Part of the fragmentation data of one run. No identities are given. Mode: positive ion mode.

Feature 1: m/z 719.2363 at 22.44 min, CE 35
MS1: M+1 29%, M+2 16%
+++ over 50%: 379.1656,589.1552
++ 15 to 50%: 337.8518,469.1736,527.4548,587.2004,675.6915

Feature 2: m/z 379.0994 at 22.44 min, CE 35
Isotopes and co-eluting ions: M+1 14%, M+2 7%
+++ over 50%: 247.1334
++ 15 to 50%: 361.1399
+ up to 15%: 265.2730,274.7637,277.2190,281.1533,288.2372,343.2542,369.4277,370.0804

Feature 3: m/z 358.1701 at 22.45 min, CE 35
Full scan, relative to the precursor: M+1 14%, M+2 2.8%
+++ over 50%: 294.8069,295.9789,341.9555
++ 15 to 50%: 258.8292,259.8887,340.8844
+ up to 15%: 114.9532,209.9185,242.0897,340.0797

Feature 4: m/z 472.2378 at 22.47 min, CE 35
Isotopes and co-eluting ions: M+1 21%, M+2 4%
+++ over 50%: 264.0970
++ 15 to 50%: 258.8218,294.8921,339.6764
+ up to 15%: 174.1719,208.9712,240.9287,368.0495,426.0141,431.1488

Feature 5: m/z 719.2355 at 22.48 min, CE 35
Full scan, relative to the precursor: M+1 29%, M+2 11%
+++ over 50%: 378.9980,396.1746,458.3999,682.4078
++ 15 to 50%: 450.0911,675.2742

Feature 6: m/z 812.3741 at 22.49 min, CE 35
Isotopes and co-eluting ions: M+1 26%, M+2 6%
+++ over 50%: 384.1882,530.1168,714.1586

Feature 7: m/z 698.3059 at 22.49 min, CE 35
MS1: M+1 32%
+++ over 50%: 530.2672
++ 15 to 50%: 360.1557
+ up to 15%: 271.1131,379.3651,491.2247,553.2110,568.2060,657.1553

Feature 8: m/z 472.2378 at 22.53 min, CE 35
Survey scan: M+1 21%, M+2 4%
+++ over 50%: 264.0488
++ 15 to 50%: 258.7932,294.7878
+ up to 15%: 174.1238,339.8962,340.8718,368.2528,426.2242,454.2081

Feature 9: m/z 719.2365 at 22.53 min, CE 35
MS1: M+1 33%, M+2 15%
+++ over 50%: 397.2446
++ 15 to 50%: 671.4355,673.0142,674.1944
+ up to 15%: 328.8334

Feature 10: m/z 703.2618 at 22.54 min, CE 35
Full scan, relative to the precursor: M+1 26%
+++ over 50%: 363.2047,555.1513,665.6426
++ 15 to 50%: 361.0280,410.9582,532.6683
+ up to 15%: 500.5916,503.4546,553.1823

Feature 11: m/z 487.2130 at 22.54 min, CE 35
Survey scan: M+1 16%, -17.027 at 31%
+++ over 50%: 147.0457
++ 15 to 50%: 307.0711
+ up to 15%: 336.7150,340.1140,389.1862,397.3806,441.8172,468.5138,469.8780,478.4138

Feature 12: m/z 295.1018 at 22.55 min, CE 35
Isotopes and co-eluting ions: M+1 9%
+++ over 50%: 114.9878,259.0627,277.1707
++ 15 to 50%: 97.0051,132.9587,145.0200,241.0874
+ up to 15%: 169.0017,174.9351,204.9843

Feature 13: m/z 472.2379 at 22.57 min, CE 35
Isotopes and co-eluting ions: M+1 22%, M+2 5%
+++ over 50%: 264.0791
++ 15 to 50%: 294.9531
+ up to 15%: 174.1039,208.7965,241.1362,259.1024,339.8096,340.7222,368.0019,426.2203

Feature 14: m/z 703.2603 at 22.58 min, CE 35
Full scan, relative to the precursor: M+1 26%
+++ over 50%: 363.1229
++ 15 to 50%: 309.1574,441.9597,532.8569,655.5302,685.4789
+ up to 15%: 263.0497,383.2273,684.8726

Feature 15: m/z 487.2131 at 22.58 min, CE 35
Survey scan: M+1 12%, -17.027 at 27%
+++ over 50%: 147.1313
++ 15 to 50%: 279.1532,357.0874,396.8880,469.3589
+ up to 15%: 308.3519,367.2878,390.9479,395.2452,403.7849

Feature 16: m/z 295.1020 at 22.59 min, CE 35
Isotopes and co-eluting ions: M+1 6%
+++ over 50%: 114.8913,259.0033,277.0779
++ 15 to 50%: 96.9904,145.0416,205.0194,241.0655
+ up to 15%: 127.0115,174.9366,249.0671

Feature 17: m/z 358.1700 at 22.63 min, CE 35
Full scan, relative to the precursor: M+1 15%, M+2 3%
+++ over 50%: 295.0017,340.6874
++ 15 to 50%: 258.8165
+ up to 15%: 114.9844,150.0570,178.8904,209.0105,226.0439,258.1797,339.7014

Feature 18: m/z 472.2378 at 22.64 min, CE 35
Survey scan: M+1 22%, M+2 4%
+++ over 50%: 264.0632
++ 15 to 50%: 295.0032
+ up to 15%: 174.1516,222.9613,259.0997,265.1261,276.9319,340.1879,425.9266,454.9413

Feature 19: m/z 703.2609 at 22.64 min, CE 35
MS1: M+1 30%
+++ over 50%: 532.5435
++ 15 to 50%: 341.3742,363.1258,378.2226,530.0667,541.4058,685.5499
+ up to 15%: 428.8702,504.3373,686.6172

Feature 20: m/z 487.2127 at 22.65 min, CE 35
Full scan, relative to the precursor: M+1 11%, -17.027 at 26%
+++ over 50%: 146.9771
++ 15 to 50%: 278.2570,355.0052,356.1823
+ up to 15%: 315.2590,325.1124,382.4261,404.4362,469.2381,472.7226

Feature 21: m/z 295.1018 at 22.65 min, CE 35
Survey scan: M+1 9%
+++ over 50%: 115.0361,132.9463,144.9690,240.9335,259.0358,277.1534
++ 15 to 50%: 96.9823,174.9658,204.9500,248.9899

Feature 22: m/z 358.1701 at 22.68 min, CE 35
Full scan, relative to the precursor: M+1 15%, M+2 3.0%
+++ over 50%: 295.1345,340.6879
++ 15 to 50%: 208.8567,258.7715
+ up to 15%: 114.9056,149.9959,178.8992,226.0433,257.9212,339.9019

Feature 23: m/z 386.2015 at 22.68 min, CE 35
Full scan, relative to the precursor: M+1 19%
+++ over 50%: 114.8678,178.1364,259.2140,294.3436,295.0822,341.7679
++ 15 to 50%: 182.1506,258.2995,368.1558,376.7474

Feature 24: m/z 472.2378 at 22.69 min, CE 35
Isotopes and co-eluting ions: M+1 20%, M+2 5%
+++ over 50%: 264.0215
++ 15 to 50%: 258.2980,294.9341
+ up to 15%: 174.0347,258.9702,265.0965,340.3895,427.2415,454.3976,461.0299

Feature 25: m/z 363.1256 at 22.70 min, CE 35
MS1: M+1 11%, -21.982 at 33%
+++ over 50%: 231.1352,273.0575,275.1678,317.1412,333.1743,344.4107,345.1042
++ 15 to 50%: 229.1239,280.9390,346.0942

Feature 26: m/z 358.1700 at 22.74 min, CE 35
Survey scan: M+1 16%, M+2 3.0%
+++ over 50%: 294.9891
++ 15 to 50%: 258.7491,294.2966
+ up to 15%: 114.9264,150.1168,178.8796,208.9921,226.1017,240.9307,257.8211

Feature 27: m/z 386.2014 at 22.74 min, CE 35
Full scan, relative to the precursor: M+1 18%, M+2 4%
+++ over 50%: 258.7593,295.0182
++ 15 to 50%: 114.9697,276.9313,293.8840,339.8929,367.1409,368.2766,369.3278,376.4279

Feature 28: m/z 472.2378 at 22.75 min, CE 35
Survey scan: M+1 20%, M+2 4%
+++ over 50%: 264.1017
++ 15 to 50%: 258.8282,294.9756
+ up to 15%: 174.1093,245.0386,265.1550,339.7756,340.8091,426.2084,454.4029

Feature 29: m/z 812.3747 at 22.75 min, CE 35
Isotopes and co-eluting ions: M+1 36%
+++ over 50%: 680.1535
++ 15 to 50%: 586.5976,635.9019
+ up to 15%: 641.3448,766.2084

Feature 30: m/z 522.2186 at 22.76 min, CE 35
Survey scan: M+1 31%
+++ over 50%: 182.0814
++ 15 to 50%: 164.9061,352.4228
+ up to 15%: 314.2011,329.2078,363.2688,486.7969

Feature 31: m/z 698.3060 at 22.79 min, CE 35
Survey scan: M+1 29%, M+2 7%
+++ over 50%: 333.0855,492.9250,600.5131
++ 15 to 50%: 221.1503,365.0928,458.1567,566.3585,567.3073,598.0743,680.2692

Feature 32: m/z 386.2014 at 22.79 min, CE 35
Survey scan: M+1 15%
+++ over 50%: 294.9677
++ 15 to 50%: 258.7292,346.1360,354.2235
+ up to 15%: 208.9505,254.0089,296.2945,314.3804,325.2993,377.8399

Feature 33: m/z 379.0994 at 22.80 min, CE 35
+++ over 50%: 247.0991,305.3609,361.1959
++ 15 to 50%: 216.2164
+ up to 15%: 112.1363,265.0401,313.3546,347.3901,359.9866,363.9292

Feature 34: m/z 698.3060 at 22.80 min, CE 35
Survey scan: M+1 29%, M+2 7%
+++ over 50%: 537.1390,570.1326,581.1900,657.7510
++ 15 to 50%: 478.8182,503.1802,518.9462,635.0308,638.8771,682.5458

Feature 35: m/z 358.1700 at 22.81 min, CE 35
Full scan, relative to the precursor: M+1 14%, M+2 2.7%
+++ over 50%: 295.0915,296.0400,341.7168
++ 15 to 50%: 259.7961,294.3335,340.6762
+ up to 15%: 208.9262,209.9158,278.0707,312.9616

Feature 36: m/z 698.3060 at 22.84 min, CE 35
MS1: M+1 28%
+++ over 50%: 531.7831,566.6397,587.1968,654.3638
++ 15 to 50%: 386.2303,471.1268

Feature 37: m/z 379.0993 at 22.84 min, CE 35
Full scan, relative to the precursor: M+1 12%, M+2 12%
+++ over 50%: 246.9477
++ 15 to 50%: 297.1396,305.2042,361.0915
+ up to 15%: 129.1627,261.0276,264.8734,321.1778,330.8744,343.0262

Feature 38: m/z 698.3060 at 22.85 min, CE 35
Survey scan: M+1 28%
+++ over 50%: 460.4167,565.1360,567.0970,609.2967
++ 15 to 50%: 298.7100,462.9897,507.1688,581.1900,653.1467,681.2935

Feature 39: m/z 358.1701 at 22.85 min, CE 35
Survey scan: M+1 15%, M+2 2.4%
+++ over 50%: 295.0490,296.0816,341.6723
++ 15 to 50%: 258.7492,259.9274,340.7580
+ up to 15%: 151.0102,209.8978,294.1454,342.3002

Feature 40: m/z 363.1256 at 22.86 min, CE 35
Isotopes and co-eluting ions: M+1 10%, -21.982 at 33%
+++ over 50%: 228.9775,231.0083,345.0840
++ 15 to 50%: 273.2841,275.1062,282.0599,317.1260,333.2338,344.2589,345.9413

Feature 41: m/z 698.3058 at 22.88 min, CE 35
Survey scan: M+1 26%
+++ over 50%: 467.2039,600.6569,605.0895,654.6165
++ 15 to 50%: 464.4589,489.8277,566.2506,666.6708
+ up to 15%: 439.9634

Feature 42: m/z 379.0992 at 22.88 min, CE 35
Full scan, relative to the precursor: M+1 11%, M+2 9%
+++ over 50%: 247.1206
++ 15 to 50%: 297.7679,305.3794,333.1256,361.2636
+ up to 15%: 214.0133,313.7093,325.1206,362.2628,369.2745

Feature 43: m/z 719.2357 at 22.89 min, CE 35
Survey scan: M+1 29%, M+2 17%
+++ over 50%: 426.0776,582.6587,587.0676,701.0045
++ 15 to 50%: 365.3899,378.3286,501.2123,527.6485,702.5248
+ up to 15%: 475.3975

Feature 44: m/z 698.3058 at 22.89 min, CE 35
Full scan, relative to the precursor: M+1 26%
+++ over 50%: 476.4939,502.7811,600.8628
++ 15 to 50%: 281.1848,352.4245,368.9745,568.3222,654.4864,662.9344

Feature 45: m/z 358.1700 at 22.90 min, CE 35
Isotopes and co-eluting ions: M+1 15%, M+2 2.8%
+++ over 50%: 295.9741,341.6815
++ 15 to 50%: 260.0121,294.8873
+ up to 15%: 114.9236,151.0223,209.0474,209.9550,294.2507,312.9666

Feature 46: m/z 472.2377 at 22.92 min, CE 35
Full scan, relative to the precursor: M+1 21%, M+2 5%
+++ over 50%: 264.0889
++ 15 to 50%: 258.8090,294.9314,339.8712
+ up to 15%: 174.0655,208.8498,257.9165,276.7688,368.3101,426.2750

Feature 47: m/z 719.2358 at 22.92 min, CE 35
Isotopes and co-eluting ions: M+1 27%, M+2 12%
+++ over 50%: 378.9203,512.2852,556.5131,621.3952
++ 15 to 50%: 527.3056,571.3862,587.0381,599.1223,653.0413,664.9623

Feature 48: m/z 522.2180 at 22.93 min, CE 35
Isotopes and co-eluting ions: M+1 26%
+++ over 50%: 182.0569
++ 15 to 50%: 165.0104
+ up to 15%: 314.1146,352.3436,504.3364

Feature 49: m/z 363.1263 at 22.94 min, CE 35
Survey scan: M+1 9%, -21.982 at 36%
+++ over 50%: 231.2030,273.1637,345.2259
++ 15 to 50%: 229.2148,275.2993,280.9621,315.3743,317.0340,320.2206,333.1683

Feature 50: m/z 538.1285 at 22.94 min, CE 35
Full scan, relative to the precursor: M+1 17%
+++ over 50%: 334.0677,409.0714
+ up to 15%: 231.1073,306.0602,317.1566,395.1328,520.2064

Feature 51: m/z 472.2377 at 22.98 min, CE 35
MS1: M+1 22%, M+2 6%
+++ over 50%: 264.1441
++ 15 to 50%: 295.0023
+ up to 15%: 174.0363,294.3253,340.1834,340.9993,368.1070,425.6641,426.3979,454.3031

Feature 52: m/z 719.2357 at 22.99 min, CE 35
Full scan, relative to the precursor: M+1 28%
+++ over 50%: 379.2302,451.6490
++ 15 to 50%: 701.5408

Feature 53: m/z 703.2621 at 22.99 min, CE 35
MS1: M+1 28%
+++ over 50%: 362.2464,395.0878
++ 15 to 50%: 363.4427,382.9727,511.3064,605.2548,605.9692
+ up to 15%: 331.3290,353.9340,639.3320

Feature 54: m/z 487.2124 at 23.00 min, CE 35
+++ over 50%: 147.0243
++ 15 to 50%: 385.9915,454.6578,468.6983
+ up to 15%: 145.9668,383.2039,397.1154,452.1568,465.4898,472.9980

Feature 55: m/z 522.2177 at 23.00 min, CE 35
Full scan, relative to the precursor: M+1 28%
+++ over 50%: 181.9856
+ up to 15%: 165.0015,313.9698,352.2951,359.7133,389.9844,513.7144

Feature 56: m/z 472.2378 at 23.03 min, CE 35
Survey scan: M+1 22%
+++ over 50%: 264.1140
++ 15 to 50%: 258.8990,295.0304,339.7411
+ up to 15%: 174.0848,258.2414,340.8770,368.0854,426.1560,454.1815

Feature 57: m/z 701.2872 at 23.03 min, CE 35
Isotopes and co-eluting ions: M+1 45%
+++ over 50%: 363.1955,490.3673
++ 15 to 50%: 201.2346,365.1943,438.2480,531.9113,580.2368,659.1912,684.5059,685.3704

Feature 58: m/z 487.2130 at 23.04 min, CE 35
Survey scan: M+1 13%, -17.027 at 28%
+++ over 50%: 147.0994
++ 15 to 50%: 295.0436,356.3303,383.1512,387.2886,397.3570,420.7265,469.3052
+ up to 15%: 348.2640,358.2557

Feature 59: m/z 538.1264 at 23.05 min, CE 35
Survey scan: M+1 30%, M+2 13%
+++ over 50%: 334.0045,409.1888
+ up to 15%: 231.1622,306.1403,317.1576,520.3267

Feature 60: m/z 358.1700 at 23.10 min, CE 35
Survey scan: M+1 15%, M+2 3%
+++ over 50%: 295.0110,340.7043
++ 15 to 50%: 258.7898,294.2051
+ up to 15%: 114.9428,150.0746,208.9154,226.1293,257.8732,339.3820

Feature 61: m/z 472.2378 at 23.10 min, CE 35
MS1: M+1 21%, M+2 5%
+++ over 50%: 263.9937
++ 15 to 50%: 265.1137,294.9820,339.6926,368.2120,454.3271
+ up to 15%: 258.7506,295.9424,341.9159,427.3540

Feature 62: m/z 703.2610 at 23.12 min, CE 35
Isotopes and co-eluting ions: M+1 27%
+++ over 50%: 570.3376
++ 15 to 50%: 438.2644,480.4586,571.2065,612.1863,630.3979
+ up to 15%: 360.9442,438.9728,516.5247,684.2662

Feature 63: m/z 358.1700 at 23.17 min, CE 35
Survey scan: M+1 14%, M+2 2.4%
+++ over 50%: 295.0849,340.8041
++ 15 to 50%: 258.7596,340.0430
+ up to 15%: 114.9656,162.9817,178.8997,208.8210,225.9537,257.7923

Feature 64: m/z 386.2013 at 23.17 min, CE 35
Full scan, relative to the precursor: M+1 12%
+++ over 50%: 294.9876
++ 15 to 50%: 229.1528,236.9997,246.3022,273.3039,320.8926,368.2099,370.9495
+ up to 15%: 349.9822,377.1670

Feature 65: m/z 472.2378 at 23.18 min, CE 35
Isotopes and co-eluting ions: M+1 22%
+++ over 50%: 264.2859
++ 15 to 50%: 258.7092,259.9527,265.1829,294.7602,295.9586,427.2189
+ up to 15%: 245.0126,426.0743,454.9889

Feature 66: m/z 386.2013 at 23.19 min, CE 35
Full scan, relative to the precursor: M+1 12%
+++ over 50%: 208.8495
++ 15 to 50%: 162.9305,325.0590,370.3930
+ up to 15%: 127.0254,144.9653,324.2705,371.0569,379.0341

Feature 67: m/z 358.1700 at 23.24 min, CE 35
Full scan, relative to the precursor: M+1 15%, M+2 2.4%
+++ over 50%: 294.9793
++ 15 to 50%: 258.8636,294.3072,340.7587
+ up to 15%: 114.9737,162.9401,208.7540,240.9806,258.0189,339.9800

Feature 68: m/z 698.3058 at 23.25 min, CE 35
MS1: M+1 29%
+++ over 50%: 653.9620,680.1208
++ 15 to 50%: 295.3457,498.0140,564.8961,579.7635,600.0620,617.9471,661.6539,681.4122

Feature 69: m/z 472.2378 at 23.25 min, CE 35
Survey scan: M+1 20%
+++ over 50%: 263.9622,265.0312
++ 15 to 50%: 259.0318,295.2078,340.7226,454.7715
+ up to 15%: 296.1683,374.9985,425.1569,455.9122

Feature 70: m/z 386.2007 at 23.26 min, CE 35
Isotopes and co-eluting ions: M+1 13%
+++ over 50%: 254.8820,258.8930,286.1212,295.8895,368.1845
++ 15 to 50%: 188.8028,276.9709,295.2382,324.1359,334.2388

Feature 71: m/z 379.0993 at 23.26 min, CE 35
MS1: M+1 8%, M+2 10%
+++ over 50%: 247.0737,361.1674
++ 15 to 50%: 297.1962,305.2117,360.1029
+ up to 15%: 129.1517,214.0925,240.1219,331.0015,333.2246

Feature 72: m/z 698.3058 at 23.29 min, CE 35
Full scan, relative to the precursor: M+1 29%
+++ over 50%: 416.0932,528.5259
++ 15 to 50%: 476.9909,489.3528,498.1845,521.7492,565.0862,566.3441,604.2850,680.4470

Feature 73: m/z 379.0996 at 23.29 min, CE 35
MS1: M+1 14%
+++ over 50%: 247.0569,305.3288,361.1703
++ 15 to 50%: 112.0688,232.0471,318.8129,360.3729,370.2343
+ up to 15%: 129.1054,290.1458

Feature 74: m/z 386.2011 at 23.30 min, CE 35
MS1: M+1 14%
+++ over 50%: 295.0596,368.0402
++ 15 to 50%: 258.8148,273.1115,321.0134,337.9274,340.6784,342.1130,366.2797,372.3477

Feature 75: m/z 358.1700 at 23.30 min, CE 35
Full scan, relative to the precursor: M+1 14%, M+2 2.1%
+++ over 50%: 295.9221
++ 15 to 50%: 259.9653,294.8217,341.8124
+ up to 15%: 114.9906,151.0710,208.9691,209.9743,292.8690,312.7460

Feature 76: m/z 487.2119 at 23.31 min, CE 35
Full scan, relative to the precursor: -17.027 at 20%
+++ over 50%: 147.0798
++ 15 to 50%: 380.7019,383.0749,420.7352,428.1338,441.0198,468.7301
+ up to 15%: 358.3839,442.3860,469.4063

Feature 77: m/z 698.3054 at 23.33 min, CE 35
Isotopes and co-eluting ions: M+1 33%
+++ over 50%: 625.5726,639.5521,662.1703
++ 15 to 50%: 446.5010,518.5060,565.3958
+ up to 15%: 313.8712

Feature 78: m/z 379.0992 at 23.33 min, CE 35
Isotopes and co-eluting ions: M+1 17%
+++ over 50%: 305.3345,361.1455
++ 15 to 50%: 247.0853
+ up to 15%: 111.9835,129.0703,234.0570,321.3900,332.9987,343.0744,362.4152

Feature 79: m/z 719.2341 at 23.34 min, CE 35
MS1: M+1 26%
+++ over 50%: 418.3497,515.3565,631.3255,701.3804
++ 15 to 50%: 342.9533,431.1416,538.1164,604.4443,606.1791,621.3308

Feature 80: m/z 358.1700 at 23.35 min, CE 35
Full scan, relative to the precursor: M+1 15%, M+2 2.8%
+++ over 50%: 294.8901,295.9989,341.6637
++ 15 to 50%: 258.7882,259.8623
+ up to 15%: 115.0187,127.1275,208.8956,210.0142,313.1734

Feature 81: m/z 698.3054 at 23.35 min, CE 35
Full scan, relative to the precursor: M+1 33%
+++ over 50%: 519.1273,570.2724
++ 15 to 50%: 426.7340,482.2988,491.0026,516.2174,566.0123,568.2881,611.2938,633.0855

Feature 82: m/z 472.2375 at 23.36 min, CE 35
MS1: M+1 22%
+++ over 50%: 264.0927
++ 15 to 50%: 295.1926
+ up to 15%: 132.0934,174.1832,209.0237,241.1900,258.2936,259.0395,339.8387,426.0686

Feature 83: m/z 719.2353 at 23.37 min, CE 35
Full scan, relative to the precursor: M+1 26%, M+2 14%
+++ over 50%: 556.4205,657.1473,688.7512
++ 15 to 50%: 243.1852,374.9573,527.1463,588.2277,690.7120

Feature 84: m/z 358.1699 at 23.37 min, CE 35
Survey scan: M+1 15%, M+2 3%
+++ over 50%: 295.9630,341.6833
++ 15 to 50%: 294.8426
+ up to 15%: 114.9720,116.0243,209.8112,243.2157,250.1018,279.2202,317.9094

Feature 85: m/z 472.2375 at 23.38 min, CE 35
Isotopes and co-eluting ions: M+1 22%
+++ over 50%: 264.0887,265.1556,293.9501,456.2231
++ 15 to 50%: 266.1483,288.7714,295.9684,312.1629,340.7523,430.2281

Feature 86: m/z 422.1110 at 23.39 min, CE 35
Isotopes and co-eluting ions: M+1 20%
+++ over 50%: 259.9919
++ 15 to 50%: 170.9471
+ up to 15%: 302.0911,386.2039,404.2120

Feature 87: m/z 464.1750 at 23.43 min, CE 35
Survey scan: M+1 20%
+++ over 50%: 332.1748
+ up to 15%: 170.0210,314.1624,446.3080

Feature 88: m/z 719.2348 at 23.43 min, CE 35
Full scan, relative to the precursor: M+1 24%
+++ over 50%: 441.2365
++ 15 to 50%: 395.2865,475.2492,621.4608,684.1892,701.3212
+ up to 15%: 659.1050

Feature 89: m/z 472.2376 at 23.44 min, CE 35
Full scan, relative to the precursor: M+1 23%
+++ over 50%: 265.1562
++ 15 to 50%: 258.8369,264.1754,312.0359,456.2974
+ up to 15%: 288.3275,324.7066,341.1204,341.9024,455.2459

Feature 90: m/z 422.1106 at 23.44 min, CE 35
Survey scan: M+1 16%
+++ over 50%: 260.0346
++ 15 to 50%: 171.0146
+ up to 15%: 386.1038,404.1902

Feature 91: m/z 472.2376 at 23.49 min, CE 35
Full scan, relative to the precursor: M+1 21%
+++ over 50%: 264.2211
++ 15 to 50%: 294.8780
+ up to 15%: 174.1195,241.0002,258.8153,339.0457,339.8521,340.7719,426.1365,463.2110

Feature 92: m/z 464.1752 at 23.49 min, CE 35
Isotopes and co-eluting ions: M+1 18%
+++ over 50%: 332.2127
+ up to 15%: 152.0305,170.0727,314.1808,446.2627

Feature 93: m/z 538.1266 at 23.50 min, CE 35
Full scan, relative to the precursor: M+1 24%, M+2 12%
+++ over 50%: 334.1429,409.1188
+ up to 15%: 231.1058,306.0576,317.1899,520.2305

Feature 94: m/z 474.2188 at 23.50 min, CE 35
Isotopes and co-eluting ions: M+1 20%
+++ over 50%: 264.0486,265.1324,312.0853
++ 15 to 50%: 294.2576,295.0789,296.1514,311.2960,324.9199,437.2432,456.1522

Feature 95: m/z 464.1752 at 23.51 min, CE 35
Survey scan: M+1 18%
+++ over 50%: 332.1879
++ 15 to 50%: 333.2618
+ up to 15%: 170.0278,314.2246,446.2417

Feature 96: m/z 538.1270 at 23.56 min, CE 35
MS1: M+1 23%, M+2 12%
+++ over 50%: 334.0553,409.0743
+ up to 15%: 231.1679,306.1243,317.1368,520.3222

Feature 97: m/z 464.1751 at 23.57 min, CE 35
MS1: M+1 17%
+++ over 50%: 332.1765
+ up to 15%: 170.0806,314.2227,446.2358

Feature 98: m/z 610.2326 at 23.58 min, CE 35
+++ over 50%: 327.8871,333.9845,461.9387,470.1400,477.3637,591.1565,594.4026
++ 15 to 50%: 393.2107,478.9603,576.3082

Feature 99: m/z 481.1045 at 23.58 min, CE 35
+++ over 50%: 352.0952
+ up to 15%: 463.3311

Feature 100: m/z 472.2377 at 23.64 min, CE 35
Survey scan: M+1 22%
+++ over 50%: 264.0565
++ 15 to 50%: 174.1133,245.0447,259.1800,265.1906,295.2613,340.8949,427.1601,455.4350
+ up to 15%: 175.0387

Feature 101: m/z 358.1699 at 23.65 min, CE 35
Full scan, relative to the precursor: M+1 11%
+++ over 50%: 294.8545
++ 15 to 50%: 258.8779,340.7560
+ up to 15%: 114.9529,150.0591,208.8079,225.9204,240.9179,258.1755,340.0062

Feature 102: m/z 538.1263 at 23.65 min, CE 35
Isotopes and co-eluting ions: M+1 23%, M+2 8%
+++ over 50%: 334.1153,409.0681
+ up to 15%: 231.1471,306.1287,317.0464,520.1829

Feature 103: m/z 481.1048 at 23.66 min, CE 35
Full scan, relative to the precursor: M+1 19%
+++ over 50%: 352.0909
+ up to 15%: 335.1406,463.3155

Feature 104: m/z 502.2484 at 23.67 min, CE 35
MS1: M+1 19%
+++ over 50%: 325.1989,484.4318
++ 15 to 50%: 209.0800,239.1905,287.7328,326.1000,370.9232,435.6792,458.2794,494.1319

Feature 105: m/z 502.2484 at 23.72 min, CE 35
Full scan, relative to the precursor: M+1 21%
+++ over 50%: 325.0052
++ 15 to 50%: 208.9439
+ up to 15%: 239.1022,294.0888,326.2344,355.8745,373.3951,382.7159,394.3242,485.3058

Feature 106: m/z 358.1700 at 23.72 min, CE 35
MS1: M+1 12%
+++ over 50%: 295.0689
++ 15 to 50%: 208.8755,258.8771,340.8390
+ up to 15%: 115.0752,178.8412,226.1550,257.9703,339.2375,340.0721

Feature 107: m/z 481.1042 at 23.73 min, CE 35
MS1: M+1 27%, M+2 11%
+++ over 50%: 352.0924
+ up to 15%: 335.0666,463.1701

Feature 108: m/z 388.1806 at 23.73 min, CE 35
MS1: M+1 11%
+++ over 50%: 208.8551,324.9660
++ 15 to 50%: 162.9392,370.2711
+ up to 15%: 144.8391,226.1438,371.0007,379.3636

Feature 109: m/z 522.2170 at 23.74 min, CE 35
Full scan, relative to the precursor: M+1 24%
+++ over 50%: 182.0766
++ 15 to 50%: 165.0151
+ up to 15%: 314.1159,332.0735

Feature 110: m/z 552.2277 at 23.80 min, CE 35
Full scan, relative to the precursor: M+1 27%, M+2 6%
+++ over 50%: 182.0135
+ up to 15%: 165.0363

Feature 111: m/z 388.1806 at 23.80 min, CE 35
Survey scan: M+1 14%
+++ over 50%: 208.9879,325.0647
++ 15 to 50%: 162.9571,370.2814,370.8943
+ up to 15%: 145.0084,182.0207,369.3960

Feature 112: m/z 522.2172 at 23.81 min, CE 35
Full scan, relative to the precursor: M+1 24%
+++ over 50%: 182.0865
++ 15 to 50%: 164.9548

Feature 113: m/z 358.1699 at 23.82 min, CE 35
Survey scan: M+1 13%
+++ over 50%: 295.0341,340.8099
+ up to 15%: 115.0045,208.8970,226.1306,241.0799,339.7620

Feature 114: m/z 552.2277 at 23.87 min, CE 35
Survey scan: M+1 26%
+++ over 50%: 182.0174
++ 15 to 50%: 165.0446

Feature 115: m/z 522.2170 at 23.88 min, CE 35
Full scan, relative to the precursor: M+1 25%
+++ over 50%: 182.0282
++ 15 to 50%: 165.0784
+ up to 15%: 314.0596,390.1769

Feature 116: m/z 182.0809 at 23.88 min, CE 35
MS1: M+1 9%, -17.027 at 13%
+++ over 50%: 165.0000
++ 15 to 50%: 136.0909

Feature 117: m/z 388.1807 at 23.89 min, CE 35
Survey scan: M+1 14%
+++ over 50%: 208.8660,324.8968
++ 15 to 50%: 162.9656,182.0239,370.4034
+ up to 15%: 144.8712,165.0323,315.3589,371.4456,379.2676

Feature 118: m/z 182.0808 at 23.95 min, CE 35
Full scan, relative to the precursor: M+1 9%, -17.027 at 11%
+++ over 50%: 164.9604
++ 15 to 50%: 136.0171

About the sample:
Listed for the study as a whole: Petroselinum crispum, blank sample
Mass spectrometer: LTQ-FT (Thermo Fisher Scientific)
Sample: organism: Petroselinum crispum; treatment: cultivation shelf grown; tissue: root; cultivar: Paramount
Data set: LC-MS analysis of parsley
